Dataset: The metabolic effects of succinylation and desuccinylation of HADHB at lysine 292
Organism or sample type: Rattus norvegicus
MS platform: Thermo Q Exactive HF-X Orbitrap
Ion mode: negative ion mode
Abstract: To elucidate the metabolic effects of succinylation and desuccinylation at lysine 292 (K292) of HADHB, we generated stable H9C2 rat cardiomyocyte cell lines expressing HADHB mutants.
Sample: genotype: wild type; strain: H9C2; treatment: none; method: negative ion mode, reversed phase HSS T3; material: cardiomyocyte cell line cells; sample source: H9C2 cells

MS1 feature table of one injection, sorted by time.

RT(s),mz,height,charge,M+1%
185,286.522,5.9e5,-,-
185,158.126,5.5e5,-,-
185,314.979,4.9e5,-,-
185,131.016,4.8e5,-,-
185,225.074,4.6e5,-,-
186,612.274,2.4e6,2,54
186,167.034,5.5e5,-,-
186,188.074,5.0e5,-,-
186,187.133,4.9e5,-,-
187,171.027,1.9e6,-,-
187,327.113,5.7e5,-,-
187,460.174,5.2e5,-,-
188,455.206,5.3e5,-,-
189,158.081,3.1e6,-,-
189,473.259,1.6e6,1,32
189,449.215,1.2e6,-,-
189,451.214,5.4e5,-,-
189,134.864,1.8e6,-,-
189,229.214,1.5e6,-,-
189,303.101,1.2e6,-,-
189,289.027,1.1e6,-,-
189,313.073,7.8e5,-,-
189,351.027,5.8e5,-,-
189,182.081,5.2e5,-,-
189,236.095,4.9e5,-,-
192,192.958,7.0e5,-,-
192,232.975,2.4e6,1,15
192,760.923,5.8e5,2,104
192,277.155,5.6e5,-,-
192,121.038,5.0e5,-,-
193,132.867,2.0e6,-,-
193,156.029,4.8e5,-,-
194,149.023,1.2e6,-,-
194,215.092,7.9e5,-,-
194,187.061,5.3e5,-,-
194,216.038,4.9e5,-,-
195,479.195,4.0e6,1,28
195,439.165,2.1e6,2,60
195,333.111,1.2e6,-,-
195,501.177,7.4e5,-,-
